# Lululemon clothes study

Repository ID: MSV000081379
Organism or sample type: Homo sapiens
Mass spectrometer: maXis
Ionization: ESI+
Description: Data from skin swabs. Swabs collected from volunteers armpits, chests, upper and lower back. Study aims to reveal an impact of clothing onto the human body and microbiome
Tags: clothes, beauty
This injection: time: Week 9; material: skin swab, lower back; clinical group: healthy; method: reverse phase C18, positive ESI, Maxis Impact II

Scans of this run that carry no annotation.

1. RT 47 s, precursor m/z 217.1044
86.098(7%)
98.978(8%)
103.050(7%)
131.062(6%)
173.128(16%)
183.063(10%)
185.060(9%)
201.081(10%)
201.122(9%)
207.015(6%)
215.142(6%)
217.104(100%)

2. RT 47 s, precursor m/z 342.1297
109.042(27%)
110.071(43%)
115.044(23%)
121.029(23%)
156.075(30%)
157.095(26%)
184.081(19%)
199.101(23%)
206.095(36%)
224.107(22%)
252.095(39%)
264.131(23%)
270.022(21%)
270.100(23%)
272.171(30%)
273.182(20%)
282.132(21%)
288.080(27%)
297.121(24%)
324.111(35%)
340.197(45%)
342.131(100%)

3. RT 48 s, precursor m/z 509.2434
99.043(9%)
132.100(17%)
147.078(21%)
155.125(10%)
158.066(12%)
164.073(12%)
166.128(14%)
173.133(14%)
175.035(10%)
175.071(39%)
176.072(15%)
201.124(19%)
217.110(9%)
219.137(33%)
258.147(9%)
270.147(12%)
288.157(18%)
299.030(11%)
306.168(100%)
307.174(21%)
388.100(10%)
451.995(14%)

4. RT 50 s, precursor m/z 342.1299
110.072(25%)
111.075(13%)
115.088(15%)
116.073(13%)
123.047(15%)
155.085(13%)
156.078(21%)
157.084(31%)
163.072(14%)
177.094(15%)
187.066(18%)
226.152(21%)
246.028(16%)
249.158(17%)
252.096(13%)
269.006(14%)
272.173(14%)
279.203(13%)
296.120(14%)
324.123(14%)
340.212(17%)
342.133(100%)

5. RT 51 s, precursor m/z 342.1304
109.039(18%)
110.068(30%)
127.049(22%)
156.075(21%)
157.075(16%)
166.061(14%)
187.060(18%)
191.087(21%)
205.003(17%)
207.015(20%)
213.070(17%)
224.083(16%)
224.108(19%)
231.895(33%)
252.074(21%)
252.101(17%)
272.176(16%)
295.157(16%)
311.165(16%)
324.126(19%)
340.196(42%)
342.127(100%)

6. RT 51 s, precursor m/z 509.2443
102.050(17%)
116.073(24%)
132.102(25%)
147.077(40%)
148.059(18%)
157.063(18%)
175.073(100%)
176.073(24%)
193.135(20%)
204.017(17%)
219.131(30%)
226.064(18%)
258.142(18%)
279.146(20%)
288.155(23%)
304.116(18%)
305.970(17%)
306.167(83%)
307.166(29%)
448.200(22%)
503.204(17%)
507.184(20%)

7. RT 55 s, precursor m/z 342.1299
110.071(22%)
110.128(12%)
129.106(15%)
155.080(22%)
156.076(17%)
160.037(13%)
175.124(13%)
179.100(11%)
187.065(11%)
206.094(31%)
224.104(26%)
225.107(11%)
228.101(11%)
270.115(12%)
272.169(26%)
276.064(12%)
296.128(11%)
301.064(15%)
318.085(13%)
325.113(18%)
340.196(16%)
342.133(100%)

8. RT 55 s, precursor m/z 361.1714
108.075(24%)
164.073(32%)
169.079(27%)
179.001(29%)
181.051(41%)
181.075(22%)
184.091(22%)
186.075(25%)
188.089(33%)
203.085(22%)
204.088(43%)
211.060(32%)
212.097(35%)
223.151(23%)
226.069(100%)
227.075(33%)
228.069(30%)
230.113(32%)
236.105(25%)
247.140(41%)
299.084(27%)
361.170(52%)

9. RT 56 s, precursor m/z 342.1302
109.042(42%)
110.071(26%)
126.072(22%)
127.050(30%)
129.103(22%)
175.119(36%)
186.934(22%)
211.167(33%)
224.110(23%)
225.113(26%)
226.161(62%)
238.108(26%)
246.186(25%)
252.101(60%)
272.167(24%)
296.030(27%)
296.122(24%)
323.940(22%)
324.124(23%)
338.864(23%)
340.198(37%)
342.125(100%)

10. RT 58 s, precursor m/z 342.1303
127.051(18%)
129.102(18%)
155.082(15%)
163.076(16%)
175.116(27%)
206.093(19%)
208.096(14%)
210.135(16%)
224.919(15%)
225.106(14%)
230.046(15%)
234.108(14%)
249.168(15%)
255.150(15%)
272.168(19%)
272.199(14%)
296.123(16%)
298.176(14%)
305.949(16%)
324.120(40%)
340.200(26%)
342.131(100%)

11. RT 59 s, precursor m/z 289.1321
113.059(23%)
115.039(23%)
118.070(28%)
141.089(21%)
147.079(21%)
149.131(20%)
156.071(29%)
157.086(25%)
174.101(18%)
181.072(22%)
185.090(19%)
186.994(21%)
200.122(20%)
201.983(18%)
213.134(22%)
218.046(18%)
230.084(34%)
235.075(28%)
238.105(20%)
240.239(28%)
271.231(20%)
289.129(100%)

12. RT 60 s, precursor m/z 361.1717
96.049(17%)
105.035(16%)
115.049(18%)
128.071(20%)
130.047(15%)
131.130(20%)
163.079(16%)
166.091(19%)
167.078(17%)
175.120(20%)
184.102(18%)
185.063(15%)
185.170(20%)
187.084(17%)
195.080(15%)
212.077(16%)
226.069(80%)
229.973(24%)
284.105(17%)
289.161(16%)
345.134(16%)
361.173(100%)

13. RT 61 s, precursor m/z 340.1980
109.042(61%)
110.045(36%)
129.088(33%)
140.071(37%)
175.116(31%)
185.144(39%)
191.112(46%)
197.082(31%)
212.138(31%)
224.107(77%)
226.154(42%)
228.084(32%)
252.098(42%)
255.144(49%)
256.143(40%)
259.122(34%)
272.178(33%)
272.238(33%)
273.156(32%)
324.125(72%)
332.879(36%)
340.199(100%)

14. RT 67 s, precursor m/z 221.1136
86.063(27%)
114.053(30%)
115.039(18%)
115.058(51%)
120.081(24%)
157.051(16%)
162.077(46%)
166.092(24%)
170.021(15%)
170.060(15%)
174.091(15%)
176.162(21%)
177.091(24%)
177.112(22%)
186.050(20%)
186.080(20%)
187.081(18%)
203.111(24%)
204.089(100%)
205.089(21%)
206.034(16%)
207.044(14%)

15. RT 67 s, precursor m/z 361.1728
115.031(26%)
120.068(29%)
159.071(26%)
163.079(30%)
166.087(26%)
185.104(21%)
185.169(27%)
188.074(26%)
193.047(30%)
205.091(29%)
226.068(56%)
226.122(21%)
231.108(24%)
246.143(29%)
247.128(39%)
271.138(25%)
273.176(32%)
285.117(21%)
289.146(23%)
303.142(25%)
344.076(26%)
361.172(100%)

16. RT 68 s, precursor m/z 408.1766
110.072(15%)
146.064(29%)
151.037(14%)
156.079(11%)
160.087(13%)
188.017(11%)
188.071(100%)
188.134(12%)
189.042(11%)
189.073(22%)
190.073(12%)
204.088(29%)
205.046(12%)
205.098(83%)
206.039(12%)
207.111(52%)
223.095(14%)
226.070(36%)
229.117(12%)
252.080(13%)
321.054(13%)
379.703(12%)

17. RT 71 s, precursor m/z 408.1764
146.061(6%)
157.128(5%)
160.092(4%)
170.060(9%)
186.074(9%)
188.071(65%)
189.072(12%)
204.084(8%)
204.119(6%)
205.099(100%)
206.071(5%)
206.101(8%)
207.090(5%)
207.112(14%)
207.147(6%)
226.070(12%)
237.141(7%)
275.115(7%)
281.995(4%)
293.118(6%)
309.040(4%)
357.085(4%)

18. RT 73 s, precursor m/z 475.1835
131.087(11%)
142.051(11%)
165.064(10%)
171.066(10%)
183.076(16%)
185.014(10%)
188.048(13%)
188.072(78%)
189.073(9%)
205.098(100%)
206.101(9%)
206.139(10%)
221.088(14%)
225.107(12%)
226.070(10%)
229.079(22%)
229.116(11%)
250.044(10%)
267.120(12%)
271.095(48%)
272.095(10%)
274.103(13%)

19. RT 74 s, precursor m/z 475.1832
146.064(20%)
175.124(21%)
183.055(20%)
184.086(20%)
188.070(100%)
189.073(21%)
205.073(18%)
205.098(70%)
206.119(15%)
222.123(15%)
229.080(31%)
230.103(18%)
247.980(14%)
250.057(22%)
267.120(18%)
271.097(32%)
271.139(19%)
273.090(28%)
274.091(17%)
285.086(18%)
409.170(14%)
456.148(14%)

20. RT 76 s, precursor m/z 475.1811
118.064(10%)
138.046(10%)
170.059(8%)
188.072(59%)
188.107(9%)
189.075(18%)
205.098(100%)
205.128(12%)
205.159(9%)
206.101(21%)
211.098(8%)
229.080(27%)
245.103(8%)
267.071(8%)
270.135(8%)
271.094(29%)
272.095(8%)
274.131(10%)
287.090(9%)
396.262(9%)
459.224(9%)
467.480(10%)

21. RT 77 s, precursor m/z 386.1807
125.107(20%)
175.122(14%)
183.176(18%)
185.134(23%)
187.108(25%)
188.071(16%)
206.104(17%)
207.063(24%)
225.097(20%)
225.118(35%)
226.069(100%)
227.072(21%)
229.122(14%)
229.162(24%)
240.100(17%)
255.131(14%)
257.068(19%)
265.151(20%)
282.105(20%)
289.142(13%)
352.160(18%)
383.140(17%)

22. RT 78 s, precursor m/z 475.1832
125.089(10%)
146.059(16%)
160.092(10%)
183.079(8%)
188.070(100%)
189.080(19%)
198.236(8%)
205.097(85%)
206.102(20%)
209.091(13%)
211.097(8%)
214.044(8%)
226.064(9%)
227.140(8%)
229.082(9%)
263.099(8%)
265.148(9%)
271.087(9%)
274.091(9%)
360.070(8%)
393.148(11%)
454.681(11%)

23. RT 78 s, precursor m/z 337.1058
95.051(23%)
120.082(32%)
133.029(16%)
159.080(19%)
166.086(23%)
172.076(27%)
183.101(23%)
188.069(34%)
193.085(33%)
194.080(15%)
197.074(29%)
205.091(20%)
205.119(27%)
226.072(22%)
229.119(27%)
266.079(25%)
294.148(15%)
301.157(17%)
302.084(14%)
306.043(21%)
321.024(18%)
337.103(100%)

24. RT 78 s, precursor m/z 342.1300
110.074(21%)
114.077(25%)
123.086(16%)
163.075(15%)
166.088(15%)
183.099(100%)
184.086(20%)
184.107(21%)
185.108(22%)
207.063(17%)
207.105(26%)
231.180(20%)
236.019(15%)
237.048(15%)
239.196(20%)
246.014(19%)
252.086(17%)
255.032(17%)
280.084(18%)
310.139(15%)
322.196(18%)
327.123(27%)

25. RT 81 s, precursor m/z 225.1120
114.092(100%)
125.063(13%)
159.969(8%)
165.049(8%)
166.122(10%)
167.107(15%)
179.049(13%)
189.163(11%)
197.153(14%)
202.040(16%)
202.088(13%)
207.138(9%)
209.135(13%)
216.054(14%)
225.109(22%)

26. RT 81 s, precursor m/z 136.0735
118.944(10%)
136.074(100%)

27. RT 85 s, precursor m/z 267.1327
107.053(22%)
120.082(24%)
143.101(12%)
149.134(22%)
154.037(12%)
164.200(6%)
166.114(15%)
224.128(14%)
231.083(11%)
233.052(17%)
233.128(18%)
241.036(16%)
245.044(19%)
246.724(17%)
249.063(13%)
249.088(16%)
251.122(13%)
251.192(16%)
252.098(19%)
254.133(18%)
267.133(100%)

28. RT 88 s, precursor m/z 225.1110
107.084(9%)
114.091(100%)
114.118(17%)
117.090(8%)
125.061(6%)
149.095(9%)
161.137(7%)
165.108(10%)
166.151(5%)
167.112(8%)
176.003(5%)
178.097(8%)
179.148(5%)
183.080(9%)
183.099(6%)
189.001(12%)
209.127(8%)
216.075(9%)
225.113(32%)

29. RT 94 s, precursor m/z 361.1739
99.081(22%)
113.067(24%)
154.087(22%)
163.077(24%)
181.073(95%)
184.094(23%)
195.086(26%)
199.063(41%)
207.152(24%)
211.107(34%)
212.089(22%)
214.121(24%)
229.120(26%)
230.116(41%)
256.153(26%)
258.146(22%)
259.036(31%)
289.151(30%)
302.124(23%)
328.061(23%)
328.208(23%)
361.170(100%)

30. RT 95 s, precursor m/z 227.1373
86.085(49%)
95.092(35%)
98.068(43%)
114.093(91%)
115.094(31%)
116.071(100%)
116.103(34%)
121.106(46%)
124.074(35%)
135.082(37%)
149.061(32%)
150.104(35%)
162.005(37%)
167.111(35%)
167.130(35%)
186.113(31%)
191.109(37%)
204.026(37%)
209.126(43%)
209.152(32%)
210.084(50%)
211.095(38%)

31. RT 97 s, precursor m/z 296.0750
93.077(31%)
106.911(19%)
123.102(28%)
132.954(19%)
142.087(29%)
178.094(25%)
182.088(36%)
183.085(48%)
183.101(52%)
183.128(27%)
184.057(36%)
186.105(18%)
208.954(18%)
210.121(25%)
222.088(28%)
224.055(31%)
231.120(18%)
236.091(22%)
255.049(29%)
279.173(18%)
280.236(21%)
296.072(100%)

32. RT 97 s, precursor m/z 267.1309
109.065(11%)
110.068(26%)
129.057(21%)
147.118(17%)
176.125(16%)
181.091(16%)
188.088(23%)
217.080(11%)
224.129(13%)
225.129(16%)
226.101(15%)
236.060(12%)
237.172(26%)
249.149(17%)
251.185(22%)
267.134(100%)

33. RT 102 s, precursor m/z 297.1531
86.095(23%)
119.055(30%)
121.040(21%)
135.050(18%)
155.092(21%)
165.087(19%)
177.090(96%)
178.097(18%)
182.087(18%)
183.098(61%)
184.055(28%)
211.095(21%)
213.137(23%)
228.978(18%)
233.141(23%)
236.093(29%)
237.122(100%)
240.162(20%)
251.183(19%)
257.113(20%)
262.068(20%)
285.083(26%)

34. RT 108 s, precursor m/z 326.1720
86.098(18%)
90.055(16%)
99.047(19%)
99.079(17%)
110.070(21%)
119.087(26%)
152.096(15%)
153.065(17%)
162.089(15%)
170.015(16%)
181.082(36%)
197.138(17%)
202.110(19%)
212.048(19%)
235.060(16%)
235.164(16%)
258.181(23%)
264.169(20%)
267.156(16%)
271.825(27%)
282.102(17%)
326.172(100%)

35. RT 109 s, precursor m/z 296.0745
84.043(17%)
120.080(28%)
121.082(7%)
130.046(7%)
136.074(11%)
166.050(7%)
166.086(23%)
167.093(7%)
174.096(6%)
184.055(10%)
204.111(6%)
225.039(11%)
225.091(6%)
229.014(6%)
232.102(8%)
237.122(6%)
238.120(6%)
239.172(6%)
244.897(6%)
255.061(6%)
278.100(6%)
296.074(100%)

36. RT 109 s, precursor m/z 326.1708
102.058(14%)
108.088(13%)
110.073(22%)
127.113(12%)
133.030(16%)
152.111(12%)
165.093(13%)
166.086(19%)
170.119(15%)
178.128(14%)
198.101(12%)
208.154(13%)
209.092(23%)
221.014(14%)
231.147(16%)
266.155(13%)
298.158(12%)
307.089(12%)
308.163(15%)
311.179(12%)
312.114(12%)
326.171(100%)

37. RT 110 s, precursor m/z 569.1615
113.008(6%)
120.085(9%)
174.061(6%)
177.088(5%)
184.062(7%)
206.047(6%)
212.030(6%)
224.054(11%)
271.090(6%)
276.108(5%)
295.124(8%)
296.073(100%)
297.078(17%)
298.086(6%)
301.109(7%)
355.156(6%)
385.017(5%)
392.198(5%)
412.286(6%)
499.512(7%)
552.251(6%)
560.769(7%)

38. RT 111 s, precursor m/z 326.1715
109.082(12%)
110.072(12%)
125.103(12%)
153.065(12%)
165.108(10%)
166.104(11%)
168.141(12%)
169.046(9%)
180.074(12%)
181.080(10%)
207.133(11%)
213.088(9%)
237.055(10%)
238.195(20%)
239.194(12%)
241.144(10%)
271.989(9%)
281.146(17%)
282.176(12%)
286.076(9%)
291.144(9%)
326.171(100%)

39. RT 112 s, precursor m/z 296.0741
84.049(13%)
110.068(13%)
120.079(21%)
125.099(17%)
136.081(14%)
147.050(12%)
166.064(13%)
166.086(48%)
166.105(16%)
167.089(12%)
168.094(13%)
183.101(12%)
184.056(17%)
186.090(23%)
216.063(12%)
221.166(16%)
224.052(13%)
225.040(15%)
235.112(14%)
249.161(17%)
278.099(13%)
296.075(100%)

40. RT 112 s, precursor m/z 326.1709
121.064(16%)
131.085(18%)
138.104(18%)
139.055(21%)
152.089(15%)
156.079(24%)
166.110(18%)
181.082(30%)
202.090(14%)
209.063(17%)
219.051(18%)
220.183(17%)
229.117(17%)
237.055(15%)
266.128(18%)
279.060(15%)
281.149(15%)
283.059(18%)
292.181(15%)
301.074(22%)
320.858(20%)
326.172(100%)

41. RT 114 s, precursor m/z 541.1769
163.092(11%)
169.069(7%)
183.078(19%)
197.133(8%)
211.069(10%)
224.062(8%)
227.131(7%)
228.141(7%)
229.081(71%)
232.080(7%)
267.130(12%)
269.142(9%)
271.092(100%)
272.096(10%)
274.082(9%)
278.099(8%)
292.116(8%)
296.072(12%)
297.080(9%)
335.051(8%)
337.102(11%)
532.563(10%)

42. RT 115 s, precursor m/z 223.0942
86.097(10%)
109.067(11%)
163.107(9%)
165.092(10%)
167.217(5%)
182.958(8%)
184.064(6%)
188.150(3%)
189.113(9%)
193.978(12%)
195.083(11%)
205.091(12%)
223.095(100%)

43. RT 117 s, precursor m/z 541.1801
111.088(10%)
183.077(30%)
184.083(10%)
185.049(11%)
209.112(8%)
225.101(8%)
229.082(100%)
249.116(8%)
256.082(8%)
264.092(9%)
267.133(25%)
271.093(86%)
272.093(18%)
274.098(10%)
281.122(8%)
295.129(8%)
296.074(12%)
329.179(8%)
350.097(8%)
462.109(9%)
463.133(8%)
472.973(9%)

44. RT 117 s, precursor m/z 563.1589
129.101(12%)
148.058(11%)
184.054(14%)
185.119(12%)
229.080(29%)
249.089(58%)
249.131(19%)
250.092(14%)
267.101(12%)
271.092(16%)
274.095(35%)
293.075(100%)
294.074(14%)
295.129(42%)
296.071(20%)
357.099(11%)
365.141(20%)
399.170(12%)
444.258(12%)
493.760(19%)
531.241(13%)
560.292(13%)

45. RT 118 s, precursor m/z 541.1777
117.079(5%)
120.082(6%)
162.081(5%)
181.053(5%)
183.075(18%)
211.054(5%)
229.041(7%)
229.081(66%)
230.085(8%)
265.114(9%)
268.071(5%)
271.093(100%)
272.097(22%)
274.090(7%)
275.101(6%)
279.086(5%)
293.081(7%)
340.108(5%)
432.160(5%)
470.749(5%)
507.770(5%)
519.169(7%)

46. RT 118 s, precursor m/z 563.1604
162.088(8%)
169.082(8%)
183.077(7%)
186.093(7%)
249.083(40%)
250.087(11%)
264.069(7%)
271.094(16%)
272.097(8%)
274.082(14%)
277.159(7%)
283.012(8%)
290.149(8%)
293.075(100%)
294.076(19%)
295.129(7%)
296.074(25%)
296.119(7%)
305.855(8%)
340.178(8%)
474.255(7%)
518.407(10%)

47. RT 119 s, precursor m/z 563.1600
138.054(9%)
157.048(5%)
184.065(8%)
206.062(5%)
225.035(6%)
229.079(8%)
249.085(38%)
250.091(9%)
271.090(22%)
272.096(7%)
273.104(5%)
274.065(5%)
274.093(15%)
276.106(5%)
288.121(8%)
291.089(5%)
293.074(100%)
294.076(22%)
296.074(13%)
498.511(5%)
556.885(6%)
558.342(7%)

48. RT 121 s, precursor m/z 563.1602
139.081(12%)
172.097(10%)
183.080(11%)
201.126(11%)
202.099(12%)
229.080(12%)
249.087(43%)
251.085(12%)
271.093(31%)
274.099(15%)
276.108(18%)
292.801(13%)
293.074(100%)
293.118(12%)
294.079(22%)
296.074(54%)
296.111(11%)
400.181(16%)
471.563(12%)
503.044(14%)
517.760(13%)
555.584(13%)

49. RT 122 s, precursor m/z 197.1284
93.063(9%)
98.062(11%)
117.066(13%)
119.083(15%)
135.061(12%)
137.103(10%)
138.100(7%)
147.047(18%)
154.065(10%)
154.121(14%)
160.975(11%)
161.102(12%)
169.134(12%)
173.028(17%)
179.119(12%)
181.083(10%)
197.128(100%)

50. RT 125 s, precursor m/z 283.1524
83.044(22%)
97.069(18%)
107.082(18%)
153.117(16%)
156.083(20%)
167.112(17%)
177.008(19%)
177.112(18%)
196.097(21%)
223.121(23%)
225.080(22%)
231.041(18%)
235.127(20%)
236.090(17%)
240.129(24%)
246.149(23%)
252.134(20%)
257.072(19%)
264.066(20%)
265.114(18%)
265.139(18%)
283.150(100%)

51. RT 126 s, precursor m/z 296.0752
95.088(17%)
121.064(15%)
136.068(22%)
151.047(14%)
159.030(18%)
178.080(17%)
184.062(18%)
185.062(15%)
191.095(16%)
194.088(25%)
201.038(17%)
225.039(39%)
235.072(20%)
235.102(14%)
249.163(15%)
251.107(27%)
254.072(15%)
259.148(15%)
270.012(17%)
278.095(14%)
279.109(21%)
296.074(100%)

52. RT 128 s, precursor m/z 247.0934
84.909(19%)
114.037(33%)
114.055(100%)
115.038(44%)
115.065(17%)
132.029(23%)
153.082(18%)
153.102(15%)
157.061(83%)
158.065(16%)
159.063(14%)
173.151(15%)
184.094(16%)
187.058(80%)
188.062(19%)
195.105(15%)
200.122(15%)
210.158(16%)
211.137(30%)
213.116(15%)
229.180(15%)
247.092(78%)

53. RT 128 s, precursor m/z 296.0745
110.061(10%)
132.094(9%)
135.042(9%)
136.075(23%)
137.061(9%)
165.069(9%)
184.061(24%)
190.050(10%)
212.071(9%)
219.050(14%)
224.054(18%)
232.101(11%)
232.141(10%)
234.084(12%)
250.057(9%)
251.044(11%)
251.104(13%)
259.164(10%)
269.139(9%)
278.177(9%)
280.148(9%)
296.074(100%)

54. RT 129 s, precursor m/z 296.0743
120.056(5%)
136.079(15%)
138.054(5%)
140.050(6%)
145.057(5%)
147.110(5%)
169.046(6%)
183.063(5%)
185.063(5%)
191.107(6%)
206.073(5%)
225.034(11%)
225.072(5%)
235.109(5%)
236.115(6%)
237.181(5%)
249.157(8%)
257.081(5%)
257.244(5%)
257.995(5%)
294.063(6%)
296.074(100%)

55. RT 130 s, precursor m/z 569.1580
184.058(11%)
206.044(4%)
224.054(4%)
225.040(5%)
274.088(2%)
296.075(100%)
297.078(16%)
298.084(6%)
474.191(2%)

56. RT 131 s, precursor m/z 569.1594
175.074(3%)
184.059(9%)
185.060(4%)
206.039(5%)
224.055(9%)
225.038(10%)
225.066(3%)
247.097(3%)
274.094(3%)
276.127(3%)
292.069(3%)
296.074(100%)
296.195(2%)
297.078(20%)
297.136(4%)
298.088(6%)
299.106(3%)
299.183(2%)
303.048(3%)
320.182(4%)
339.114(2%)
567.306(2%)

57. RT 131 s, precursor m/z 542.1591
137.061(10%)
170.083(5%)
184.059(11%)
195.090(53%)
196.087(10%)
225.015(5%)
225.041(16%)
254.127(5%)
266.090(5%)
267.122(9%)
268.124(5%)
269.072(16%)
296.074(100%)
297.079(14%)
297.142(9%)
301.109(5%)
373.188(7%)
422.196(7%)
432.272(6%)
443.167(6%)
482.712(6%)
533.120(7%)

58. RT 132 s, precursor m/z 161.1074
86.098(14%)
114.132(12%)
117.025(6%)
134.042(8%)
140.050(12%)
146.090(15%)
161.109(100%)

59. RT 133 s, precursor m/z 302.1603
94.063(16%)
95.049(17%)
132.103(14%)
137.060(51%)
137.098(15%)
139.034(15%)
143.102(15%)
153.098(18%)
171.116(29%)
172.117(16%)
183.066(15%)
184.068(16%)
192.107(20%)
240.051(15%)
266.002(16%)
278.863(16%)
283.110(15%)
284.146(16%)
285.114(16%)
292.066(20%)
300.149(16%)
302.160(100%)

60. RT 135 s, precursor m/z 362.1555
97.065(24%)
116.073(28%)
143.083(26%)
162.110(28%)
167.071(100%)
168.071(40%)
169.082(25%)
170.057(48%)
176.062(23%)
183.115(39%)
191.069(25%)
223.179(33%)
233.153(30%)
265.143(24%)
296.154(28%)
301.210(25%)
306.176(27%)
314.060(29%)
319.109(24%)
333.138(24%)
346.126(24%)
360.135(26%)

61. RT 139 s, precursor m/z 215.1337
89.026(63%)
90.979(67%)
107.088(67%)
110.103(72%)
114.128(63%)
125.096(65%)
151.130(63%)
154.122(56%)
155.104(100%)
156.109(67%)
160.152(49%)
168.143(72%)
169.126(74%)
170.020(67%)
170.109(28%)
182.057(40%)
189.132(70%)
196.136(54%)
197.083(47%)
198.143(54%)
199.055(60%)
199.098(81%)

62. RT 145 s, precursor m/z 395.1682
164.085(11%)
167.076(12%)
182.073(10%)
202.076(10%)
209.034(10%)
209.077(100%)
209.115(10%)
210.092(10%)
221.127(13%)
247.140(10%)
249.104(10%)
251.031(11%)
258.149(11%)
268.080(11%)
276.050(12%)
290.142(9%)
315.161(10%)
317.221(10%)
334.130(9%)
363.210(13%)
392.999(11%)
393.213(9%)

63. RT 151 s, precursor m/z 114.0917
113.059(11%)
114.063(14%)
114.091(100%)
114.116(16%)
